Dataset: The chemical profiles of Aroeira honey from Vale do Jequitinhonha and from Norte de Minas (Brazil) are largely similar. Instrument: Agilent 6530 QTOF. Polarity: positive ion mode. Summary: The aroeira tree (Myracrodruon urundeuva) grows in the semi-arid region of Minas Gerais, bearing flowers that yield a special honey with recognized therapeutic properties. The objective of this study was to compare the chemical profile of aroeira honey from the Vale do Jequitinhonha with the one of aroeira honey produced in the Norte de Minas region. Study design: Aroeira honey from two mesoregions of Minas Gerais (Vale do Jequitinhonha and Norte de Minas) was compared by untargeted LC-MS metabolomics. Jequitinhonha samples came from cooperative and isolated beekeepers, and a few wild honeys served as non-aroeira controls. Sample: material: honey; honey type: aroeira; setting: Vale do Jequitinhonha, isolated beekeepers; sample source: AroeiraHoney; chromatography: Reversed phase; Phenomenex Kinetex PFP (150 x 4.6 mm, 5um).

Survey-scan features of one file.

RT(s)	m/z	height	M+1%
398	391.096	2.0e3	-
398	518.213	1.6e3	-
398	314.102	1.4e3	-
398	539.161	1.3e3	-
398	515.185	1.2e3	-
398	317.983	1.1e3	-
398	554.150	1.1e3	-
398	549.175	1.1e3	-
398	293.180	9.6e2	-
398	752.150	9.3e2	-
398	407.068	9.2e2	-
398	234.062	8.9e2	-
398	467.089	8.8e2	-
398	528.143	2.2e3	-
398	313.135	2.0e3	-
398	299.113	2.0e3	-
398	250.041	1.8e3	-
398	392.096	1.2e3	-
398	572.137	1.2e3	-
399	339.107	2.0e3	-
399	340.107	9.4e2	-
399	454.171	1.1e3	-
399	144.099	9.4e2	-
400	534.151	1.1e3	-
400	333.108	1.0e3	-
400	228.101	8.8e2	-
400	514.175	1.3e3	-
400	243.118	1.1e3	-
400	104.009	9.7e2	-
400	156.077	9.4e2	-
401	321.141	1.9e3	-
401	126.948	1.1e3	-
401	293.174	1.1e3	-
401	274.115	9.7e2	-
402	141.005	8.8e2	-
402	141.959	1.1e3	-
403	401.192	1.2e3	-
403	402.061	8.6e2	-
403	133.082	9.1e2	-
404	242.100	2.9e3	-
